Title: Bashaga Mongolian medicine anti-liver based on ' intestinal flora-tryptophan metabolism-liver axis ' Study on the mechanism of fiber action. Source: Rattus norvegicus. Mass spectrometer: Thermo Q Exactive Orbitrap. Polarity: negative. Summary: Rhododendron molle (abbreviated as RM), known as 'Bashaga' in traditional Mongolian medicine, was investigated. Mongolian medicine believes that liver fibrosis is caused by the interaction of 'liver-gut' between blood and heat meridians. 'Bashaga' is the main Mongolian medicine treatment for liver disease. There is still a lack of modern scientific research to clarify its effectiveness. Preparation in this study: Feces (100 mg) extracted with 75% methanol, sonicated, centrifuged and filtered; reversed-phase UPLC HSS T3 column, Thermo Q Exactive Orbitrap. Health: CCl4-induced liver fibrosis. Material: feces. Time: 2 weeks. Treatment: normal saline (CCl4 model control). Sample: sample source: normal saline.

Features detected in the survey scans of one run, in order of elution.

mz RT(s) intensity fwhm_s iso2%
382.232 195 9.0e4 15 -
254.103 197 5.0e5 8 -
231.123 197 4.1e5 11 -
321.101 197 3.9e5 13 -
275.150 197 3.7e5 8 -
203.128 197 3.7e5 19 -
424.219 197 3.2e5 8 -
482.288 197 3.1e5 11 -
331.176 197 3.0e5 23 -
665.283 197 2.9e5 13 -
239.092 197 2.5e5 15 -
289.976 197 2.5e5 11 -
631.241 197 2.3e5 10 -
309.146 197 2.1e5 6 -
196.007 197 1.8e5 19 -
299.114 197 1.7e5 15 -
234.057 197 1.6e5 25 -
323.162 197 1.5e5 13 -
151.039 197 1.4e5 13 -
591.283 197 1.4e5 8 -
470.261 197 1.3e5 13 -
252.034 197 1.3e5 17 -
303.181 197 1.3e5 15 -
505.266 197 1.1e5 8 -
463.164 197 9.8e4 38 -
289.075 199 4.9e5 15 -
313.166 199 4.4e5 30 -
153.868 199 3.9e5 17 -
285.134 199 3.9e5 36 -
237.080 199 3.9e5 17 -
529.338 199 3.7e5 19 -
137.023 199 3.5e5 15 -
319.086 199 3.5e5 11 -
456.282 199 3.5e5 8 -
435.167 199 3.3e5 11 -
349.133 199 3.3e5 11 -
319.212 199 3.0e5 17 -
951.676 199 3.0e5 6 -
431.174 199 2.9e5 54 -
393.286 199 2.9e5 8 -
333.192 199 2.8e5 13 -
399.084 199 2.4e5 6 -
425.218 199 2.4e5 11 -
439.292 199 2.3e5 8 -
155.865 199 2.2e5 15 -
420.214 199 2.0e5 8 -
407.265 199 1.9e5 21 -
252.088 199 1.7e5 10 -
380.216 199 1.6e5 32 -
327.091 199 1.6e5 23 -
435.260 199 1.5e5 21 -
498.256 199 1.4e5 8 -
283.085 199 1.4e5 23 -
315.145 199 1.3e5 34 -
419.229 199 1.2e5 23 -
313.130 199 1.1e5 21 -
236.072 199 1.1e5 19 -
466.230 199 1.0e5 11 -
224.827 199 9.3e4 15 -
225.040 199 8.1e4 15 -
443.138 199 7.5e4 13 -
417.120 201 4.9e5 13 -
485.222 201 4.5e5 8 -
428.027 201 4.0e5 9 -
211.097 201 2.9e5 13 -
341.103 201 2.5e5 9 -
375.203 201 2.0e5 40 -
373.094 201 1.7e5 27 -
468.247 201 1.4e5 15 -
392.143 201 1.3e5 23 -
227.067 201 1.3e5 19 -
465.305 201 1.2e5 13 -
422.155 201 1.1e5 19 -
239.056 203 4.6e5 8 -
175.097 203 1.2e5 13 -
263.096 205 3.4e5 17 -
353.127 205 2.9e5 17 -
443.098 205 2.6e5 8 -
530.254 205 2.5e5 17 -
503.029 205 1.8e5 8 -
429.195 205 1.6e5 19 -
448.281 205 1.4e5 9 -
288.154 205 1.2e5 19 -
301.111 205 1.2e5 26 -
467.196 205 1.2e5 36 -
555.187 205 1.1e5 13 -
491.157 205 7.1e4 13 -
450.298 208 4.9e5 11 -
391.140 208 4.9e5 19 -
299.096 208 4.8e5 11 -
317.106 208 4.8e5 15 -
305.117 208 4.4e5 8 -
494.289 208 3.9e5 8 -
283.119 208 3.5e5 21 -
419.211 208 3.5e5 13 -
375.109 208 3.5e5 19 -
403.142 208 3.0e5 26 -
248.093 208 2.9e5 8 -
229.108 208 2.6e5 23 -
454.266 208 2.6e5 30 -
347.208 208 2.4e5 19 -
541.208 208 2.1e5 11 -
273.135 208 2.0e5 8 -
452.250 208 1.8e5 28 -
204.029 208 1.8e5 6 -
528.326 208 1.4e5 17 -
471.169 208 1.3e5 26 -
424.173 208 1.3e5 17 -
171.102 208 1.3e5 23 -
580.154 208 1.2e5 8 -
445.190 208 1.0e5 34 -
421.152 210 4.8e5 26 -
361.093 210 4.5e5 19 -
571.253 210 4.5e5 9 -
383.208 210 3.9e5 36 -
357.192 210 3.9e5 30 -
269.140 210 3.8e5 36 -
247.155 210 3.8e5 15 -
311.150 210 3.5e5 19 -
415.179 210 3.4e5 45 -
335.117 210 2.8e5 26 -
433.190 210 2.8e5 34 -
414.081 210 2.8e5 8 -
449.185 210 2.8e5 26 -
381.159 210 2.6e5 19 -
185.081 210 2.6e5 11 -
429.159 210 2.5e5 43 -
653.339 210 2.3e5 11 -
406.208 210 2.2e5 15 -
437.221 210 2.2e5 24 -
337.133 210 2.2e5 15 -
297.134 210 2.1e5 34 -
345.192 210 2.0e5 13 -
255.124 210 2.0e5 42 -
327.181 210 1.8e5 30 -
465.180 210 1.8e5 36 -
439.270 210 1.7e5 17 -
613.193 210 1.7e5 17 -
341.160 210 1.6e5 30 -
523.291 210 1.6e5 13 -
379.143 210 1.5e5 21 -
617.299 210 1.5e5 15 -
415.142 210 1.4e5 23 -
295.119 210 1.4e5 30 -
489.180 210 1.3e5 21 -
421.281 210 1.2e5 15 -
545.279 210 1.2e5 24 -
410.240 210 9.6e4 9 -
163.039 212 3.3e5 13 -
167.034 212 2.9e5 11 -
135.044 212 2.7e5 17 -
551.323 212 2.1e5 28 -
399.203 212 1.9e5 49 -
513.307 212 1.9e5 17 -
325.131 212 1.4e5 17 -
431.044 214 4.3e5 9 -
135.970 214 2.6e5 39 -
293.107 216 4.1e5 11 -
297.171 216 3.6e5 41 -
387.149 216 3.6e5 23 -
134.864 216 3.6e5 37 -
489.271 216 3.5e5 15 -
279.091 216 3.5e5 13 -
243.160 216 3.5e5 13 -
279.124 216 3.4e5 17 -
571.219 216 3.3e5 15 -
373.187 216 3.1e5 28 -
425.185 216 3.0e5 19 -
391.104 216 2.9e5 9 -
489.050 216 2.8e5 9 -
497.312 216 2.8e5 36 -
557.279 216 2.4e5 21 -
452.120 216 2.3e5 11 -
470.229 216 2.2e5 13 -
259.182 216 2.2e5 15 -
447.169 216 2.2e5 23 -
333.138 216 2.0e5 19 -
483.206 216 1.9e5 24 -
585.310 216 1.3e5 37 -
409.260 216 1.3e5 28 -
527.269 216 1.2e5 24 -
401.200 216 1.1e5 34 -
651.292 218 4.9e5 11 -
235.064 218 4.8e5 9 -
527.323 218 4.7e5 21 -
365.197 218 4.6e5 37 -
315.181 218 4.4e5 28 -
645.255 218 4.4e5 11 -
360.073 218 4.2e5 9 -
401.218 218 4.1e5 34 -
513.344 218 4.0e5 26 -
339.181 218 4.0e5 15 -
500.298 218 3.9e5 17 -
539.323 218 3.7e5 30 -
445.328 218 3.6e5 9 -
408.224 218 3.2e5 13 -
687.270 218 3.1e5 17 -
629.223 218 2.8e5 13 -
495.296 218 2.5e5 26 -
355.176 218 2.4e5 30 -
